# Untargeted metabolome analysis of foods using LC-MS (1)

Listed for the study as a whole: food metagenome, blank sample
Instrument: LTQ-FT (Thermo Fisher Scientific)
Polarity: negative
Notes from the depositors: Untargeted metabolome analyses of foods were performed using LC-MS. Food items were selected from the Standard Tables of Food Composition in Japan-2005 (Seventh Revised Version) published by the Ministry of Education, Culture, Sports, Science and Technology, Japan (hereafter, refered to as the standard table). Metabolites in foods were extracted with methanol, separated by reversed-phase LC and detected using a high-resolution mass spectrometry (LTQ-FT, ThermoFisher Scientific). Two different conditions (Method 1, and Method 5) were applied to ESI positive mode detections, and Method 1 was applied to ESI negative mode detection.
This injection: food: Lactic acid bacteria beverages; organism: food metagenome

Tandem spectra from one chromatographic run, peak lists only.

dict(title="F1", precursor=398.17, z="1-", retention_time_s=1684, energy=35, peakList={143.01: 2, 191.93: 2, 218.19: 100, 300.57: 2, 308.14: 3, 310.24: 1, 327.15: 2, 336.48: 2, 342.54: 1, 353.95: 3, 379.55: 4})

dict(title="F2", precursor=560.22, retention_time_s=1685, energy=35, peakList={218.17: 100, 303.22: 5, 341.10: 5, 379.75: 2, 416.29: 3, 434.12: 3, 456.38: 4, 512.15: 3, 514.30: 2, 516.26: 4, 524.03: 4, 541.73: 12, 542.46: 2, 543.11: 2})

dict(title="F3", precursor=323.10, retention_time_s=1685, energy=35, peakList={112.90: 4, 119.12: 5, 124.98: 5, 142.97: 18, 161.04: 13, 167.21: 5, 179.05: 9, 215.25: 5, 233.05: 24, 262.96: 13, 277.20: 100, 279.04: 5, 295.20: 6, 305.09: 17})

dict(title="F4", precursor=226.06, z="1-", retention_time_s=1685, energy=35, peakList={87.73: 1, 118.91: 3, 135.84: 7, 162.15: 4, 164.26: 3, 166.16: 6, 168.20: 3, 178.25: 4, 178.98: 27, 180.02: 100, 181.99: 52, 185.11: 2, 198.30: 3, 208.00: 3})

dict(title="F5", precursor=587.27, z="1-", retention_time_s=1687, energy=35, peakList={421.35: 1, 465.23: 3, 466.47: 1, 525.25: 4, 526.34: 2, 569.28: 100, 570.37: 36})

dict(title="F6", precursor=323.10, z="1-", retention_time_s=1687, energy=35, peakList={112.99: 8, 143.02: 13, 160.97: 9, 179.11: 3, 185.12: 5, 211.17: 4, 220.86: 4, 233.14: 24, 249.33: 4, 259.04: 4, 263.11: 13, 277.13: 100, 295.01: 11, 305.19: 25})

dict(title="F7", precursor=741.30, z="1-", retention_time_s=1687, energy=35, peakList={449.19: 2, 469.28: 2, 564.53: 2, 577.72: 2, 578.37: 5, 579.49: 2, 594.30: 5, 608.50: 2, 626.30: 4, 662.44: 2, 679.44: 4, 705.42: 6, 706.39: 14, 723.35: 100})

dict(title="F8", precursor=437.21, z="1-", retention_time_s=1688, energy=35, peakList={194.08: 2, 218.07: 100, 301.14: 1, 304.47: 2, 320.85: 1, 327.93: 1, 346.14: 2, 347.12: 5, 361.07: 3, 364.89: 1, 390.96: 4, 392.94: 1, 401.14: 2})

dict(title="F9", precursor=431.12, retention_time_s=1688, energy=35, peakList={161.09: 5, 177.04: 2, 179.13: 3, 233.14: 3, 251.14: 15, 268.94: 1, 305.11: 7, 341.20: 100, 364.10: 2, 385.03: 3, 386.07: 1, 387.96: 2, 390.23: 1, 413.00: 5})

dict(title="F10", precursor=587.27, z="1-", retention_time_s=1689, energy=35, peakList={465.39: 3, 525.42: 4, 526.43: 2, 551.26: 1, 569.27: 100, 570.39: 39})

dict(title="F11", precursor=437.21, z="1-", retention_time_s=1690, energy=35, peakList={218.13: 100, 249.42: 2, 256.76: 3, 317.00: 4, 346.56: 4, 347.26: 4, 366.04: 2, 368.24: 4, 382.94: 2, 390.84: 4, 393.68: 4, 419.27: 3, 420.47: 5, 428.46: 2})

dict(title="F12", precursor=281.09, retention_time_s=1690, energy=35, peakList={110.97: 5, 112.92: 3, 125.05: 2, 130.94: 2, 161.14: 2, 178.86: 2, 191.01: 7, 209.01: 3, 221.16: 5, 235.06: 100, 237.05: 8, 239.14: 2, 251.18: 5, 263.23: 16})

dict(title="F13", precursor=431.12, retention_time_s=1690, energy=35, peakList={161.09: 4, 178.88: 11, 233.16: 2, 251.12: 10, 268.99: 2, 277.00: 2, 305.15: 7, 341.15: 100, 345.18: 1, 347.14: 2, 384.06: 1, 385.27: 3, 413.07: 4, 415.91: 1})

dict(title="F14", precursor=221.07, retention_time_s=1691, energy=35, peakList={84.93: 38, 86.87: 25, 88.90: 33, 100.97: 41, 111.01: 18, 112.96: 42, 129.00: 23, 130.89: 100, 148.90: 19, 159.04: 23, 160.96: 57, 174.90: 22, 177.05: 27, 203.12: 82})

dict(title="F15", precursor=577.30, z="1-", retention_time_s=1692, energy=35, peakList={256.33: 2, 320.30: 5, 331.07: 1, 448.34: 100, 449.46: 2, 528.47: 1, 559.38: 3})

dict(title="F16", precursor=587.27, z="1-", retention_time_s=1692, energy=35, peakList={385.37: 1, 465.23: 4, 466.37: 1, 482.45: 1, 525.42: 3, 526.38: 2, 543.56: 1, 569.31: 100, 570.29: 38})

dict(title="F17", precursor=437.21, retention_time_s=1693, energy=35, peakList={218.09: 100, 251.28: 2, 270.94: 2, 288.36: 4, 330.94: 2, 346.88: 6, 368.09: 2, 373.69: 2, 391.13: 11, 393.50: 3, 400.27: 3, 407.10: 2, 420.69: 2, 421.65: 2})

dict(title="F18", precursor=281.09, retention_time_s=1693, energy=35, peakList={122.04: 2, 148.98: 3, 179.04: 5, 190.98: 9, 207.19: 2, 218.22: 3, 221.07: 3, 224.27: 2, 235.03: 100, 237.14: 6, 237.81: 3, 245.22: 2, 262.91: 11, 263.55: 3})

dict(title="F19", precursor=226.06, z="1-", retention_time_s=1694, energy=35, peakList={71.87: 1, 88.85: 2, 124.01: 2, 138.09: 3, 153.89: 9, 179.03: 31, 180.08: 100, 181.11: 4, 182.21: 9, 184.08: 1, 190.04: 6, 197.83: 1, 208.09: 7, 210.92: 4})

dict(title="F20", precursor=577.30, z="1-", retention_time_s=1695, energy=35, peakList={256.14: 2, 320.27: 7, 448.34: 100, 533.52: 1})

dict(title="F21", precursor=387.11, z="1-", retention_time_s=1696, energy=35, peakList={341.13: 100})

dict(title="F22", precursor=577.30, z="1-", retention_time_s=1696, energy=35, peakList={256.08: 2, 263.05: 1, 320.31: 5, 448.32: 100, 449.41: 28, 533.53: 1, 559.41: 2})

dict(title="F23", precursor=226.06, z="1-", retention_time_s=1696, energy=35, peakList={97.93: 2, 140.17: 2, 149.16: 2, 151.84: 3, 154.03: 6, 156.30: 2, 164.22: 2, 166.10: 2, 178.94: 35, 180.03: 100, 182.05: 14, 198.26: 2, 208.16: 7, 208.96: 4})

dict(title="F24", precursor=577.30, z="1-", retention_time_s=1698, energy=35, peakList={256.18: 1, 320.26: 4, 448.33: 100, 533.44: 2, 559.38: 2})

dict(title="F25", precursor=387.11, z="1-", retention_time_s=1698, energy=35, peakList={161.05: 2, 341.22: 100})

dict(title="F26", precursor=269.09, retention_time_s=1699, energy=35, peakList={88.85: 41, 143.33: 2, 160.96: 5, 178.99: 100, 191.15: 2, 207.08: 1, 209.03: 2, 221.02: 2, 223.13: 4, 225.00: 3, 233.05: 2, 239.18: 10, 241.02: 3, 251.10: 7})

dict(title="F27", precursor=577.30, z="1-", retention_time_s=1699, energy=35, peakList={256.15: 1, 262.28: 1, 320.23: 5, 448.35: 100, 449.39: 25, 533.34: 1, 559.32: 2})

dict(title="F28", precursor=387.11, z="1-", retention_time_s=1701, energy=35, peakList={341.20: 100, 343.07: 1})

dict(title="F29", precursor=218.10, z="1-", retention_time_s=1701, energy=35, peakList={87.90: 100, 146.08: 12, 174.00: 1})

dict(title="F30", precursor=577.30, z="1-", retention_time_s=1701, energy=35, peakList={256.19: 2, 320.24: 5, 321.28: 1, 430.27: 1, 448.37: 100, 449.37: 23, 533.36: 2, 559.34: 1})

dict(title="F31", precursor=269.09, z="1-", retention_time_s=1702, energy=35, peakList={89.01: 37, 113.02: 3, 124.98: 1, 143.12: 3, 161.03: 4, 179.05: 100, 191.12: 1, 197.08: 3, 209.14: 3, 223.21: 3, 233.16: 2, 238.97: 12, 241.18: 4, 251.06: 11})

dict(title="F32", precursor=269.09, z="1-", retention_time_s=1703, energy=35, peakList={88.94: 48, 143.15: 4, 161.12: 7, 178.93: 100, 191.00: 2, 196.88: 2, 209.12: 7, 221.07: 3, 223.02: 8, 225.18: 7, 233.03: 4, 239.15: 19, 241.09: 3, 251.18: 11})

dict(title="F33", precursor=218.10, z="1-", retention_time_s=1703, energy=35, peakList={71.01: 1, 87.89: 100, 146.04: 12, 174.06: 2})

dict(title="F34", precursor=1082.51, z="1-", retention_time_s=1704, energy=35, peakList={617.42: 4, 740.46: 15, 758.54: 53, 782.49: 10, 800.40: 30, 824.49: 5, 842.53: 9, 866.43: 7, 884.56: 52, 902.45: 100, 992.43: 6, 1000.51: 5, 1001.82: 4, 1064.50: 42})

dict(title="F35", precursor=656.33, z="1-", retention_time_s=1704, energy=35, peakList={343.42: 2, 370.31: 2, 414.21: 1, 440.30: 9, 458.38: 2, 479.20: 1, 555.33: 14, 558.11: 1, 568.62: 1, 576.43: 3, 594.42: 14, 612.39: 100, 621.40: 1, 638.41: 10})

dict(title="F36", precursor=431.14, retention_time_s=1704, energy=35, peakList={161.00: 6, 162.69: 1, 165.01: 1, 179.06: 9, 191.01: 1, 231.03: 1, 233.09: 7, 251.09: 19, 277.17: 6, 305.27: 3, 341.21: 100, 384.96: 6, 401.42: 2, 413.36: 4})

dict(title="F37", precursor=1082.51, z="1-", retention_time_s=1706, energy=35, peakList={599.74: 6, 674.17: 8, 675.21: 6, 676.40: 6, 740.49: 22, 758.52: 55, 782.48: 12, 800.37: 53, 866.54: 12, 872.57: 9, 884.54: 68, 902.51: 100, 1000.67: 7, 1064.55: 61})

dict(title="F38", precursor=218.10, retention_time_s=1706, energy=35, peakList={87.89: 100, 145.95: 15, 173.95: 1, 190.12: 2, 200.06: 1})

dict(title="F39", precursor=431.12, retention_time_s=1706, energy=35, peakList={122.93: 1, 160.90: 5, 165.01: 4, 179.08: 10, 189.07: 2, 233.16: 7, 251.09: 22, 277.16: 2, 305.14: 7, 341.16: 100, 385.05: 4, 387.57: 3, 401.30: 4, 413.15: 6})

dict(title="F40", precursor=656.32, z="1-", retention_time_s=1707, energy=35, peakList={238.59: 1, 370.37: 2, 410.48: 2, 439.84: 1, 440.46: 6, 497.44: 2, 555.41: 6, 576.28: 1, 594.47: 13, 596.57: 3, 612.48: 100, 613.57: 1, 638.40: 8})

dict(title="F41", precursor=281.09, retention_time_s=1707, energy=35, peakList={112.93: 2, 119.10: 2, 123.16: 3, 148.89: 3, 161.10: 2, 185.07: 2, 190.93: 4, 209.35: 2, 220.96: 5, 235.04: 100, 235.68: 2, 237.09: 8, 253.03: 2, 263.22: 12})

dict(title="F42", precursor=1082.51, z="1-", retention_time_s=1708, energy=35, peakList={425.38: 4, 473.25: 4, 740.41: 15, 758.59: 46, 800.53: 23, 866.41: 10, 872.72: 9, 884.54: 35, 902.54: 100, 965.07: 5, 983.20: 5, 992.13: 7, 1001.29: 13, 1064.58: 35})

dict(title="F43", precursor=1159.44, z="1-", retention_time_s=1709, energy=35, peakList={485.18: 18, 584.29: 5, 601.28: 31, 655.26: 9, 673.38: 39, 753.57: 6, 876.30: 5, 989.63: 6, 1061.53: 100, 1068.88: 27, 1069.57: 62, 1087.45: 16, 1141.40: 41, 1142.49: 5})

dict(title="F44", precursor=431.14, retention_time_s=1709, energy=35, peakList={148.98: 3, 160.94: 3, 179.03: 8, 251.17: 29, 277.16: 4, 301.10: 2, 305.15: 5, 334.98: 2, 341.20: 100, 377.26: 2, 385.18: 5, 387.02: 2, 401.27: 6, 413.21: 10})

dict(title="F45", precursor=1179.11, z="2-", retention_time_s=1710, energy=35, peakList={1999.20: 100})

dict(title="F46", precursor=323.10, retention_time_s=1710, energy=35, peakList={112.90: 17, 142.86: 13, 160.97: 26, 178.92: 8, 197.23: 6, 211.00: 5, 232.95: 28, 235.10: 9, 244.99: 7, 263.24: 8, 277.18: 100, 279.13: 12, 293.18: 9, 305.17: 43})

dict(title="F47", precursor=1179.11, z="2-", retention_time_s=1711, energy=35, peakList={793.20: 19, 799.38: 26, 809.48: 23, 872.33: 24, 979.71: 64, 1017.91: 23, 1093.52: 14, 1135.66: 14, 1159.78: 84, 1160.86: 81, 1936.57: 14, 1952.44: 14, 1960.47: 100, 1999.61: 29})

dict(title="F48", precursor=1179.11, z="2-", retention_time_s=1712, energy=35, peakList={532.57: 6, 742.29: 7, 756.52: 4, 896.40: 6, 1069.52: 3, 1079.81: 8, 1080.58: 11, 1081.74: 3, 1088.71: 5, 1783.03: 11, 1953.79: 6, 1963.70: 50, 1977.38: 100, 1999.76: 4})

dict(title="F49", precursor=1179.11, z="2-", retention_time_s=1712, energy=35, peakList={1016.49: 58, 1059.35: 44, 1161.95: 32, 1658.81: 28, 1911.39: 53, 1919.91: 28, 1949.10: 25, 1970.64: 87, 1972.66: 21, 1974.14: 100, 1982.11: 87, 1983.23: 22, 1991.08: 61, 1991.98: 46})

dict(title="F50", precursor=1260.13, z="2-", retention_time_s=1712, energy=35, peakList={766.78: 23, 975.16: 47, 1081.39: 31, 1127.05: 68, 1230.04: 22, 1721.19: 23, 1881.56: 100, 1895.51: 21, 1901.61: 26, 1919.52: 32, 1925.42: 56, 1930.60: 32, 1975.94: 88, 1986.26: 20})

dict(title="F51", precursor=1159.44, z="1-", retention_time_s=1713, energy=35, peakList={485.26: 38, 583.52: 6, 601.53: 50, 673.34: 80, 996.64: 13, 1025.66: 6, 1031.78: 10, 1038.55: 17, 1061.54: 100, 1069.21: 95, 1069.86: 12, 1087.24: 12, 1141.50: 60, 1142.57: 18})

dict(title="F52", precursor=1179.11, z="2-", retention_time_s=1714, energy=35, peakList={901.28: 42, 999.60: 70, 1017.29: 86, 1046.88: 100, 1058.76: 97, 1080.20: 59, 1089.00: 40, 1135.80: 63, 1802.42: 64, 1885.43: 32, 1909.49: 92, 1923.63: 62, 1924.90: 37, 1974.71: 77})

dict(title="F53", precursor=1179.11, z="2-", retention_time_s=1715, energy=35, peakList={1080.35: 1, 1092.62: 1, 1160.28: 1, 1991.87: 4, 1997.24: 100})

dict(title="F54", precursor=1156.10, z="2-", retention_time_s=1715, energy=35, peakList={994.10: 4, 1027.36: 2, 1030.00: 6, 1036.21: 25, 1048.22: 3, 1049.11: 1, 1057.29: 26, 1066.10: 100, 1066.81: 16, 1075.04: 3, 1078.27: 1, 1081.31: 2, 1110.98: 5})

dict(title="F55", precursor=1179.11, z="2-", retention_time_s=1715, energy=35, peakList={674.31: 4, 897.87: 3, 982.00: 2, 1093.48: 2, 1130.58: 2, 1161.57: 10, 1162.59: 3, 1844.74: 1, 1866.86: 2, 1945.92: 1, 1987.96: 4, 1993.68: 100, 1998.03: 1, 1999.46: 9})

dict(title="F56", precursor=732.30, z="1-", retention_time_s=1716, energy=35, peakList={369.26: 1, 387.47: 1, 449.45: 1, 467.21: 4, 484.31: 3, 687.41: 3, 695.93: 2, 696.55: 2, 714.35: 100, 714.97: 1})

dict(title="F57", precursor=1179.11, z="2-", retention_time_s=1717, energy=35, peakList={856.65: 89, 900.35: 73, 1014.84: 64, 1062.47: 55, 1078.36: 62, 1080.59: 100, 1092.36: 50, 1109.57: 45, 1160.52: 49, 1916.30: 51, 1956.58: 68, 1964.65: 99, 1977.58: 45, 1990.63: 73})

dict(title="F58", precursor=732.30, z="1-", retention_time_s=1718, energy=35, peakList={369.35: 2, 467.23: 4, 484.22: 1, 603.27: 1, 610.62: 1, 687.33: 2, 701.76: 1, 714.33: 100})

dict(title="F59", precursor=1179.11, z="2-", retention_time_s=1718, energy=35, peakList={730.45: 15, 881.47: 18, 1017.47: 7, 1089.38: 24, 1093.71: 36, 1134.70: 17, 1162.50: 14, 1841.45: 12, 1885.54: 7, 1891.94: 16, 1952.50: 39, 1970.42: 18, 1983.67: 22, 1991.73: 100})

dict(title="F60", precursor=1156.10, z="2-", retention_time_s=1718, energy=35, peakList={994.15: 3, 1030.08: 6, 1036.21: 14, 1036.91: 1, 1057.09: 16, 1057.76: 6, 1066.26: 100, 1075.02: 1, 1096.16: 1, 1102.17: 2, 1111.18: 4, 1959.01: 5})

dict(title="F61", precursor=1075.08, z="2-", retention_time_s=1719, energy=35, peakList={916.28: 3, 994.22: 60, 997.29: 2, 1014.89: 4, 1021.15: 3, 1030.24: 100, 1036.06: 5, 1045.32: 11, 1051.19: 2, 1057.32: 5})

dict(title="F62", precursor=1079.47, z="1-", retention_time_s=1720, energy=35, peakList={530.41: 1, 583.39: 2, 584.38: 2, 601.36: 29, 673.33: 100})

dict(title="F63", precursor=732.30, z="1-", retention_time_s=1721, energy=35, peakList={369.29: 2, 467.35: 4, 484.40: 2, 602.41: 1, 611.16: 1, 687.31: 4, 696.39: 3, 714.39: 100})

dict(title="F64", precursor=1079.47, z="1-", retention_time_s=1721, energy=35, peakList={512.32: 1, 583.44: 2, 584.26: 6, 601.41: 29, 602.48: 21, 673.34: 100, 674.36: 61})

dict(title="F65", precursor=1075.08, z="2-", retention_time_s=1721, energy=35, peakList={994.22: 53, 1015.09: 4, 1030.18: 100, 1031.35: 1, 1036.10: 2, 1036.70: 1, 1045.20: 5, 1057.07: 2, 1987.86: 12, 1989.31: 1})

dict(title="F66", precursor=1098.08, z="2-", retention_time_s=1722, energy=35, peakList={321.48: 1, 900.32: 2, 918.65: 2, 1032.39: 2, 1052.60: 2, 1678.92: 2, 1702.46: 1, 1916.63: 2, 1950.04: 1, 1958.02: 1, 1962.22: 1, 1970.14: 100, 1970.99: 2, 1999.79: 2})

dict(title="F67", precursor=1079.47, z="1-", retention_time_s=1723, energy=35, peakList={583.47: 3, 601.46: 31, 673.39: 100})

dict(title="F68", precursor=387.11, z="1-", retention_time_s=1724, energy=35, peakList={341.21: 100})

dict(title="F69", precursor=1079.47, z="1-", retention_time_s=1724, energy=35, peakList={512.26: 3, 530.44: 2, 583.61: 3, 584.36: 1, 585.54: 1, 601.37: 28, 602.46: 17, 673.32: 100, 674.37: 65, 965.61: 1, 1006.87: 1, 1008.49: 1, 1062.52: 1})

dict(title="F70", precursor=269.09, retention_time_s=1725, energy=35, peakList={88.93: 41, 118.94: 5, 131.02: 3, 143.11: 6, 148.90: 2, 160.93: 6, 179.03: 100, 209.10: 3, 223.19: 3, 225.09: 6, 233.05: 3, 239.07: 8, 241.03: 2, 251.04: 6})

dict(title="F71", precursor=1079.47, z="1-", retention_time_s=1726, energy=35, peakList={565.54: 2, 583.50: 3, 601.43: 36, 673.32: 100, 998.53: 2, 1007.60: 2, 1055.39: 1})

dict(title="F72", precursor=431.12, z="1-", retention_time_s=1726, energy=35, peakList={125.05: 2, 129.10: 1, 160.88: 10, 162.87: 2, 179.03: 22, 251.17: 9, 269.97: 1, 305.10: 16, 341.19: 100, 368.26: 2, 384.40: 3, 400.74: 1, 413.20: 7, 414.43: 1})

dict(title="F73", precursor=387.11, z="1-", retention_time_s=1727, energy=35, peakList={160.90: 1, 341.11: 100})

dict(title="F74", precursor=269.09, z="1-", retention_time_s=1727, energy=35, peakList={88.95: 43, 113.25: 1, 118.86: 3, 143.09: 5, 160.89: 3, 178.97: 100, 197.04: 2, 209.09: 8, 210.08: 3, 211.06: 3, 223.04: 5, 225.04: 3, 239.13: 4, 250.99: 5})

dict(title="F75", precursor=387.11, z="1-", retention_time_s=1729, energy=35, peakList={161.05: 2, 341.14: 100})

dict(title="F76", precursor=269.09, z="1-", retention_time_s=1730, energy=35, peakList={88.90: 38, 143.06: 4, 161.00: 5, 178.94: 100, 180.96: 2, 196.90: 2, 208.96: 8, 222.99: 4, 225.10: 3, 227.10: 2, 233.08: 1, 239.04: 1, 241.10: 3, 251.08: 4})

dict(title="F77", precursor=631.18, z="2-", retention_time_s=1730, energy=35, peakList={403.06: 33, 438.32: 4, 469.41: 4, 511.30: 3, 541.49: 5, 564.23: 26, 564.87: 5, 586.37: 100, 595.47: 61, 612.45: 3, 613.59: 4, 769.60: 4, 859.42: 43, 860.47: 13})

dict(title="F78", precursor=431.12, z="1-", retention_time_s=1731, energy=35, peakList={151.16: 1, 160.99: 5, 179.06: 16, 251.11: 13, 270.21: 1, 303.24: 2, 305.15: 10, 325.44: 1, 341.19: 100, 385.25: 6, 386.80: 2, 400.95: 2, 411.21: 2, 413.27: 6})

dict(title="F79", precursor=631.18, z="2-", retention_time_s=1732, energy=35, peakList={323.27: 4, 403.11: 50, 469.38: 7, 541.35: 7, 564.25: 27, 564.94: 10, 586.36: 100, 595.29: 71, 596.02: 14, 613.27: 5, 769.39: 11, 787.37: 6, 859.40: 53, 860.33: 23})

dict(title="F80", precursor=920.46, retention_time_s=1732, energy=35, peakList={740.46: 22, 758.45: 100, 782.22: 5, 794.39: 8, 800.54: 38, 812.65: 12, 821.38: 8, 830.29: 98, 839.38: 91, 842.06: 9, 853.54: 11, 857.34: 6, 872.72: 6, 902.38: 60})

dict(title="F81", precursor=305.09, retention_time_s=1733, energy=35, peakList={101.02: 14, 112.94: 22, 130.82: 25, 142.99: 35, 161.02: 28, 179.03: 57, 208.85: 58, 215.01: 22, 243.14: 14, 245.18: 27, 259.07: 100, 269.01: 16, 277.17: 15, 287.10: 50})

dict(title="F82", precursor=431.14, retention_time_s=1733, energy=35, peakList={125.03: 1, 161.08: 10, 178.86: 14, 207.26: 1, 251.13: 16, 275.14: 2, 305.07: 15, 311.36: 3, 331.26: 2, 341.22: 100, 384.96: 2, 385.88: 1, 387.25: 1, 413.08: 6})

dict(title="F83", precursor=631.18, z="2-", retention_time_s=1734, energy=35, peakList={403.08: 53, 469.32: 13, 541.43: 12, 564.23: 18, 564.85: 12, 577.78: 5, 586.24: 97, 586.85: 27, 595.41: 100, 613.43: 9, 769.40: 7, 859.40: 63, 860.56: 20, 939.41: 9})

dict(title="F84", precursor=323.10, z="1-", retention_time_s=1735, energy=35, peakList={101.03: 6, 142.99: 5, 161.04: 10, 179.00: 4, 190.20: 3, 201.21: 4, 233.07: 19, 251.14: 5, 263.13: 9, 277.19: 100, 281.15: 3, 284.89: 5, 287.57: 3, 305.13: 17})

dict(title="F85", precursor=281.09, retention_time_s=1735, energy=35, peakList={134.97: 8, 160.73: 5, 197.00: 7, 220.97: 10, 235.14: 100, 239.13: 5, 249.19: 9, 254.28: 7, 263.26: 7})

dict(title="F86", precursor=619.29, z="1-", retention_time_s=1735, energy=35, peakList={241.11: 20, 415.35: 85, 453.37: 5, 457.32: 12, 469.42: 6, 473.39: 5, 487.38: 100, 499.42: 9, 517.37: 17, 523.44: 9, 529.19: 5, 541.34: 31, 559.45: 63, 601.34: 9})

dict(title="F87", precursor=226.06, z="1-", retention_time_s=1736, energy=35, peakList={108.97: 1, 139.99: 5, 152.92: 3, 166.07: 8, 168.00: 2, 179.00: 20, 180.04: 100, 182.03: 3, 195.77: 3, 206.05: 1, 207.98: 11})

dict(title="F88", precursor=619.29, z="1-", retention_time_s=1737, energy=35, peakList={241.23: 8, 284.12: 6, 415.27: 91, 457.38: 16, 469.40: 9, 487.37: 100, 499.28: 26, 517.41: 14, 523.29: 14, 529.05: 13, 541.36: 15, 559.44: 47, 573.13: 6, 601.50: 7})

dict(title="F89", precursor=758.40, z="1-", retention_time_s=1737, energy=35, peakList={222.37: 2, 425.47: 10, 455.27: 16, 473.34: 22, 487.62: 2, 571.36: 2, 698.37: 2, 710.42: 8, 722.54: 3, 727.90: 5, 728.60: 13, 739.77: 17, 740.47: 100, 741.35: 3})

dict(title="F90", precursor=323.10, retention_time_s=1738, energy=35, peakList={112.94: 8, 118.81: 8, 143.04: 13, 161.01: 16, 178.88: 12, 203.01: 12, 215.20: 8, 233.01: 25, 251.21: 8, 263.21: 9, 277.10: 100, 278.98: 7, 293.07: 7, 305.16: 38})

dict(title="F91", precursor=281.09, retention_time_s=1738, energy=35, peakList={101.08: 3, 113.07: 3, 130.86: 3, 142.91: 2, 191.06: 6, 207.16: 2, 209.09: 2, 221.28: 2, 235.11: 100, 237.20: 3, 251.22: 2, 261.32: 3, 263.12: 5, 266.01: 3})
